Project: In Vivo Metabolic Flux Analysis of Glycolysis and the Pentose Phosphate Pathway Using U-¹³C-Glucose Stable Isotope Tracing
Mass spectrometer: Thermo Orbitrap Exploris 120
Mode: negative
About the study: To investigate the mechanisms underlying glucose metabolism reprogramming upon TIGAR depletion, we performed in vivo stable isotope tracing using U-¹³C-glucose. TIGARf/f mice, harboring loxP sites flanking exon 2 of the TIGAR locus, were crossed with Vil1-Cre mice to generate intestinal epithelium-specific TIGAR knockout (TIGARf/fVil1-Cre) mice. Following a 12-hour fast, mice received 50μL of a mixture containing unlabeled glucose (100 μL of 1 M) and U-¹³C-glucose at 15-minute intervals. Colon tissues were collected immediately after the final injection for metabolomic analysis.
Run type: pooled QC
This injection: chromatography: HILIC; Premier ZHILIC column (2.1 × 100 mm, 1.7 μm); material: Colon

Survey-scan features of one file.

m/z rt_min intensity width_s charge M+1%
126.9055 8.52 3.6e4 2 - -
84.9512 8.52 1.9e4 10 - -
73.0295 8.53 2.0e5 2 - -
118.0159 8.53 7.9e4 5 - -
136.0265 8.53 4.6e4 11 1 4
129.0193 8.53 2.3e4 6 - -
134.8946 8.54 2.0e5 11 - -
96.0203 8.54 1.1e5 2 - -
135.0424 8.54 1.1e5 4 - -
136.8917 8.54 6.6e4 7 - -
98.9490 8.54 6.3e4 5 - -
78.9590 8.54 4.4e4 11 - -
76.9700 8.54 4.2e4 2 - -
94.9806 8.55 1.1e5 5 - -
80.0016 8.55 9.9e4 2 - -
79.0176 8.55 2.7e4 2 - -
99.9258 8.56 5.0e4 3 - -
100.9461 8.56 2.2e4 6 - -
108.0316 8.56 3.4e4 5 - -
96.0091 8.56 3.0e4 14 - -
116.9234 8.56 2.4e4 11 - -
116.0718 8.57 5.6e4 9 - -
114.0561 8.58 4.3e4 11 - -
145.0268 8.59 7.6e4 6 - -
118.0159 8.59 7.6e4 3 - -
98.9491 8.59 5.9e4 5 - -
96.9696 8.59 3.8e4 8 - -
73.0295 8.60 2.1e5 6 - -
82.9541 8.60 5.2e4 7 - -
79.0176 8.60 2.8e4 6 - -
94.9806 8.61 1.1e5 4 - -
112.9856 8.61 1.1e5 4 - -
130.0873 8.61 8.9e4 9 - -
118.9269 8.61 8.6e4 5 - -
115.0040 8.61 4.1e4 2 - -
99.9258 8.62 5.3e4 5 - -
112.0153 8.62 4.9e4 7 - -
92.0128 8.62 3.4e4 4 - -
88.0404 8.63 1.2e5 6 - -
74.0248 8.63 6.7e4 7 - -
90.0098 8.63 2.6e4 14 - -
112.9856 8.64 1.0e5 1 - -
116.9336 8.64 2.5e4 13 - -
134.8946 8.65 2.0e5 2 - -
118.9327 8.65 2.8e4 11 - -
89.0243 8.65 2.1e5 2 - -
109.0157 8.65 5.5e4 2 - -
112.9993 8.65 3.3e4 11 - -
76.9700 8.66 4.5e4 4 - -
92.9280 8.66 3.4e4 13 - -
96.0203 8.67 1.2e5 7 - -
136.0265 8.67 4.8e4 8 - -
124.0074 8.67 4.4e4 9 - -
116.9235 8.67 2.3e4 14 - -
93.0095 8.67 2.0e4 14 - -
73.0295 8.68 2.2e5 5 - -
84.9908 8.68 7.9e4 2 - -
112.9856 8.69 1.1e5 6 - -
84.9512 8.69 2.2e4 19 - -
109.0156 8.70 5.9e4 7 - -
71.0138 8.70 2.7e4 6 1 7
135.0424 8.70 1.1e5 19 - -
104.0130 8.70 5.7e4 2 - -
115.0040 8.70 3.8e4 3 - -
92.0128 8.70 3.8e4 4 - -
96.0091 8.70 3.2e4 7 - -
83.0250 8.70 2.5e4 4 - -
98.9490 8.71 6.7e4 10 - -
94.9806 8.72 1.2e5 4 - -
82.9541 8.72 5.5e4 5 - -
116.0718 8.73 5.4e4 8 - -
118.0159 8.74 8.2e4 1 - -
145.0268 8.74 8.2e4 8 - -
84.9906 8.75 8.0e4 6 - -
74.0247 8.75 6.1e4 4 - -
79.0176 8.75 3.1e4 9 - -
134.8946 8.75 2.0e5 4 - -
119.9470 8.75 5.4e4 5 - -
116.9338 8.75 2.4e4 12 - -
116.9307 8.76 5.3e4 3 1 10
118.0159 8.77 7.5e4 5 - -
85.0295 8.77 6.4e4 12 - -
98.9490 8.78 6.3e4 3 - -
99.9258 8.78 5.1e4 10 - -
116.9724 8.78 2.5e4 9 - -
87.0451 8.78 1.9e4 23 - -
154.9473 8.79 5.8e4 26 - -
82.9541 8.79 5.5e4 10 - -
143.1077 8.79 4.1e4 24 - -
104.0128 8.80 6.1e4 11 - -
112.0153 8.80 4.9e4 12 - -
96.0091 8.80 3.4e4 11 - -
126.0309 8.80 3.0e4 9 - -
134.8946 8.81 2.1e5 2 - -
94.9806 8.81 1.4e5 6 - -
88.0404 8.81 1.1e5 5 - -
80.0016 8.81 1.1e5 10 - -
76.9700 8.81 5.9e4 9 - -
108.0316 8.81 3.4e4 7 - -
116.9231 8.81 2.3e4 19 - -
145.0268 8.82 7.8e4 5 - -
136.8917 8.82 6.9e4 17 - -
85.0295 8.82 6.6e4 2 - -
98.9490 8.82 6.4e4 2 - -
74.0247 8.82 6.1e4 5 - -
118.9269 8.83 8.0e4 8 - -
104.0131 8.83 5.9e4 3 - -
78.9190 8.84 4.7e4 4 - -
136.0265 8.84 4.7e4 6 - -
126.9054 8.84 4.1e4 3 - -
90.0097 8.84 2.5e4 10 - -
134.8946 8.85 2.1e5 4 - -
121.0156 8.85 9.6e4 104 - -
130.0873 8.85 9.0e4 9 - -
84.9907 8.85 8.5e4 7 - -
118.0159 8.85 8.2e4 6 - -
128.0353 8.85 8.1e4 4 - -
124.0077 8.85 5.4e4 3 - -
134.0108 8.85 3.8e4 33 - -
79.0176 8.85 3.3e4 5 - -
73.0295 8.86 2.2e5 11 - -
87.0451 8.86 1.9e4 2 - -
96.0203 8.87 1.2e5 4 - -
74.0247 8.87 5.8e4 5 - -
121.9440 8.87 2.3e4 45 - -
112.9856 8.88 1.2e5 9 - -
88.0404 8.88 1.1e5 4 - -
109.0156 8.88 6.0e4 6 - -
85.0043 8.89 2.7e5 5 - -
73.0295 8.90 2.2e5 1 - -
104.0131 8.90 5.3e4 3 - -
89.0244 8.90 1.9e5 2 - -
96.0203 8.90 1.1e5 2 - -
92.0128 8.90 3.8e4 10 - -
112.9993 8.90 3.5e4 8 - -
118.9269 8.91 8.0e4 10 - -
145.0268 8.91 7.9e4 6 - -
122.0346 8.91 2.1e4 78 - -
94.9806 8.93 1.7e5 3 - -
135.0424 8.94 1.2e5 5 - -
130.0873 8.94 8.7e4 5 - -
109.0156 8.94 5.7e4 12 - -
143.1077 8.94 4.5e4 8 - -
82.9541 8.94 4.1e4 4 - -
90.0097 8.94 2.8e4 11 - -
136.0265 8.95 4.9e4 13 - -
112.0153 8.95 4.6e4 3 - -
96.0091 8.95 3.5e4 4 - -
108.0315 8.95 3.5e4 2 - -
116.9237 8.95 2.2e4 13 - -
89.0244 8.97 1.8e5 3 - -
112.9856 8.97 1.2e5 4 - -
88.0404 8.97 1.0e5 4 - -
85.0295 8.97 7.7e4 4 - -
118.9327 8.97 2.1e4 3 - -
118.0159 8.98 7.7e4 4 - -
98.0248 8.98 4.4e4 21 - -
126.9050 8.98 4.4e4 15 - -
141.0169 8.99 2.7e5 3 - -
94.9806 8.99 1.8e5 3 - -
98.9491 8.99 6.5e4 8 - -
114.0561 8.99 3.7e4 6 - -
134.8946 8.99 2.2e5 9 - -
116.0718 8.99 5.0e4 4 - -
112.0153 8.99 4.7e4 4 - -
108.0316 8.99 3.5e4 7 - -
135.0424 9.00 1.2e5 4 - -
130.0874 9.00 8.5e4 2 - -
82.9541 9.00 3.6e4 4 - -
112.9225 9.00 2.3e4 36 - -
118.9327 9.00 2.3e4 4 - -
100.9461 9.00 2.2e4 26 - -
80.9168 9.01 4.6e4 5 - -
116.9340 9.01 2.3e4 13 - -
128.0353 9.02 8.4e4 12 - -
143.1078 9.02 4.6e4 3 - -
78.9189 9.02 4.4e4 12 - -
116.9236 9.02 2.2e4 8 - -
73.0295 9.03 2.4e5 5 1 5
139.9845 9.03 3.0e4 47 - -
124.0074 9.04 7.2e4 9 - -
73.0296 9.04 2.3e5 3 1 5
145.0268 9.04 8.2e4 5 - -
143.1077 9.04 4.7e4 4 - -
134.8946 9.05 2.2e5 4 - -
135.0424 9.05 1.1e5 3 - -
130.0873 9.05 8.1e4 3 - -
112.0153 9.05 4.8e4 2 - -
80.0016 9.06 9.9e4 3 - -
98.9490 9.06 6.4e4 3 - -
99.9258 9.06 4.7e4 5 - -
111.0200 9.06 4.2e4 13 - -
112.9993 9.06 3.4e4 13 - -
84.9907 9.07 8.4e4 16 1 2
89.0244 9.08 1.7e5 4 - -
104.0130 9.08 6.0e4 2 - -
145.0268 9.09 8.1e4 5 - -
136.8917 9.09 7.2e4 15 - -
92.0128 9.09 4.1e4 12 - -
76.9700 9.09 9.0e4 16 - -
144.0316 9.09 6.2e4 73 - -
116.9724 9.09 2.2e4 18 - -
118.0159 9.10 7.9e4 2 - -
94.9806 9.11 2.0e5 8 - -
112.9856 9.11 1.3e5 8 - -
109.0158 9.11 5.4e4 3 - -
78.9590 9.11 1.9e4 6 - -
118.9269 9.12 7.7e4 4 - -
124.0074 9.13 6.9e4 9 - -
74.0247 9.13 5.9e4 7 - -
121.9440 9.13 2.4e4 15 - -
87.0451 9.13 2.2e4 23 - -
88.0404 9.14 9.7e4 2 - -
130.0873 9.14 8.1e4 2 - -
98.0248 9.14 4.7e4 23 - -
79.0176 9.14 2.9e4 5 - -
118.9327 9.14 2.3e4 5 - -
135.0424 9.14 1.2e5 4 - -
96.0203 9.14 1.2e5 18 - -
128.0355 9.14 7.4e4 3 - -
154.9473 9.14 5.6e4 8 - -
76.9700 9.15 9.1e4 3 - -
84.9907 9.17 9.0e4 8 - -
98.9490 9.17 6.6e4 7 - -
104.0128 9.17 6.2e4 13 - -
73.0295 9.18 2.4e5 7 - -
80.0016 9.18 1.0e5 10 - -
112.0153 9.18 5.1e4 10 - -
78.9190 9.18 4.4e4 4 - -
92.0128 9.18 3.7e4 5 - -
96.9696 9.18 1.9e4 15 - -
134.8946 9.19 2.2e5 6 - -
145.0268 9.19 7.7e4 3 - -
123.0186 9.19 3.1e4 68 - -
92.0254 9.19 3.0e4 37 - -
112.9856 9.20 1.3e5 5 - -
76.9700 9.20 9.9e4 6 - -
88.0404 9.20 9.8e4 3 - -
130.0873 9.20 8.0e4 3 - -
119.9470 9.20 7.0e4 6 - -
111.0200 9.20 3.9e4 10 - -
92.0128 9.21 3.8e4 4 - -
114.0561 9.21 3.7e4 3 - -
94.9806 9.22 2.2e5 5 - -
143.1077 9.22 5.0e4 24 - -
94.9251 9.22 3.2e4 22 - -
135.0424 9.23 1.2e5 3 - -
88.0404 9.23 9.6e4 3 - -
130.0873 9.23 7.8e4 5 - -
136.0265 9.23 4.7e4 6 - -
108.0316 9.23 3.5e4 5 - -
121.9440 9.23 2.6e4 14 - -
116.9232 9.23 2.2e4 15 - -
118.9269 9.24 7.9e4 7 - -
79.0176 9.24 2.9e4 6 - -
134.8946 9.25 2.3e5 4 - -
74.0248 9.25 5.4e4 3 - -
80.0016 9.26 9.6e4 3 - -
76.9700 9.26 9.5e4 2 - -
85.0295 9.26 8.6e4 8 - -
116.9337 9.26 2.4e4 5 - -
85.0296 9.28 8.5e4 3 - -
96.0091 9.28 3.8e4 32 - -
89.0244 9.28 1.7e5 3 - -
112.0153 9.28 4.6e4 5 - -
111.0200 9.28 3.6e4 4 - -
94.9806 9.29 2.2e5 5 - -
88.0404 9.29 9.7e4 4 - -
130.0873 9.31 7.9e4 3 - -
128.0353 9.31 7.7e4 3 - -
154.9473 9.31 5.7e4 15 - -
123.9020 9.31 2.0e4 52 - -
141.0169 9.32 2.7e5 2 - -
73.0295 9.32 2.5e5 5 - -
112.9856 9.32 1.3e5 7 - -
76.9700 9.32 9.9e4 3 - -
136.8917 9.32 7.5e4 17 - -
99.9258 9.32 4.5e4 13 - -
108.0316 9.32 3.5e4 4 - -
116.9340 9.32 2.2e4 11 - -
118.0159 9.33 8.2e4 11 - -
116.0717 9.33 5.1e4 28 - -
92.0128 9.33 3.7e4 5 - -
79.0176 9.33 3.0e4 5 1 6
83.0251 9.33 2.7e4 34 - -
80.0016 9.33 1.0e5 3 - -
104.0131 9.33 5.7e4 2 - -
126.9050 9.33 4.7e4 11 - -
136.0265 9.33 4.6e4 3 - -
111.0200 9.33 3.8e4 10 - -
94.9806 9.34 2.3e5 4 - -
108.0316 9.34 3.4e4 5 - -
141.0169 9.35 2.7e5 2 - -
134.8946 9.35 2.3e5 1 - -
128.0353 9.35 8.1e4 8 - -
118.9269 9.35 7.5e4 8 - -
124.0073 9.35 6.5e4 2 - -
98.9490 9.35 6.3e4 7 - -
134.8946 9.36 2.3e5 11 - -
114.0561 9.36 3.6e4 4 - -
87.0451 9.36 2.3e4 14 - -
135.0424 9.37 1.2e5 6 - -
85.0295 9.37 8.7e4 11 - -
119.0170 9.38 1.8e5 56 - -
89.0244 9.38 1.6e5 5 - -
74.0247 9.38 5.4e4 7 1 3
116.9238 9.38 2.3e4 19 - -
76.9700 9.38 9.8e4 12 - -
136.0264 9.38 4.6e4 3 - -
94.9251 9.38 3.4e4 9 - -
134.0472 9.39 2.0e5 28 - -
130.0873 9.39 8.0e4 4 - -
136.8917 9.39 7.3e4 4 - -
141.0169 9.40 2.6e5 6 - -
80.0016 9.40 1.0e5 3 - -
126.9050 9.41 4.6e4 4 - -
112.9856 9.43 1.3e5 5 - -
84.9907 9.43 8.3e4 11 - -
145.0268 9.43 7.9e4 4 - -
124.0074 9.43 6.8e4 7 - -
114.0561 9.43 3.4e4 7 - -
118.9269 9.43 7.3e4 4 - -
108.0316 9.43 3.3e4 6 - -
150.0421 9.43 2.7e4 142 - -
130.0873 9.44 8.2e4 4 - -
74.0247 9.44 5.5e4 5 - -
112.0153 9.44 4.9e4 6 - -
79.0176 9.44 3.1e4 4 - -
89.0244 9.45 1.6e5 2 - -
99.9258 9.45 4.5e4 7 - -
157.1234 9.45 4.0e4 49 - -
131.0714 9.45 2.5e4 42 - -
73.0295 9.46 2.6e5 11 1 4
88.0404 9.46 1.0e5 6 - -
98.9490 9.46 6.6e4 7 - -
118.9327 9.46 2.2e4 2 - -
121.9440 9.47 2.6e4 5 - -
101.0608 9.48 1.4e5 95 1 7
80.0016 9.48 1.1e5 5 - -
145.0268 9.48 8.0e4 2 - -
136.8917 9.48 7.7e4 3 - -
129.0557 9.48 5.1e4 71 - -
112.0153 9.48 4.8e4 3 - -
141.0169 9.48 2.6e5 2 - -
89.0244 9.48 1.6e5 2 - -
119.9470 9.48 6.6e4 5 - -
80.9168 9.48 4.9e4 25 - -
116.9342 9.49 2.3e4 1 - -
79.0176 9.50 3.1e4 3 - -
112.0152 9.54 5.6e4 3 - -
92.0128 9.54 4.7e4 8 - -
108.0315 9.54 4.4e4 3 - -
147.0186 9.54 3.8e4 6 - -
79.0175 9.54 3.6e4 2 1 5
107.0125 9.54 1.8e4 71 - -
80.0015 9.55 1.4e5 7 - -
117.0207 9.55 1.0e5 47 1 6
90.0097 9.55 2.9e4 19 - -
135.0424 9.56 1.6e5 11 - -
144.0315 9.56 7.4e4 4 - -
109.0155 9.56 7.0e4 5 - -
112.9992 9.56 3.8e4 3 - -
79.0175 9.56 3.8e4 2 - -
122.0345 9.56 2.5e4 8 - -
84.9906 9.57 1.0e5 8 - -
134.0108 9.57 4.4e4 3 - -
107.0237 9.57 3.4e4 4 1 5
112.0152 9.57 4.6e4 1 - -
107.0237 9.58 3.4e4 2 - -
82.0284 9.58 2.5e4 1 - -
108.0315 9.59 4.4e4 3 - -
79.0175 9.59 3.4e4 2 - -
112.9992 9.59 3.4e4 3 - -
120.0206 9.59 3.3e4 6 - -
106.0285 9.60 2.0e4 2 - -
107.0237 9.60 3.1e4 2 - -
118.0159 9.62 1.1e5 7 - -
84.9906 9.62 1.1e5 5 - -
117.0206 9.62 1.0e5 2 - -
109.0155 9.62 7.2e4 17 - -
112.0152 9.62 5.5e4 4 - -
107.0124 9.62 1.9e4 3 - -
96.0203 9.63 1.5e5 20 - -
145.0267 9.63 1.1e5 11 - -
119.0236 9.63 7.2e4 86 1 13
123.0185 9.63 4.0e4 11 - -
82.0284 9.63 3.0e4 5 - -
121.0286 9.63 2.5e4 12 - -
109.0157 9.63 6.6e4 3 - -
112.9992 9.63 3.5e4 3 - -
90.0099 9.63 2.7e4 2 - -
134.0108 9.65 4.8e4 11 - -
147.0185 9.65 3.7e4 6 - -
90.0097 9.65 2.8e4 6 - -
119.0363 9.65 2.2e4 15 - -
117.0206 9.66 1.0e5 3 - -
144.0315 9.66 7.3e4 14 - -
136.0264 9.66 5.9e4 22 - -
92.0127 9.66 5.1e4 4 - -
79.0175 9.66 4.0e4 3 - -
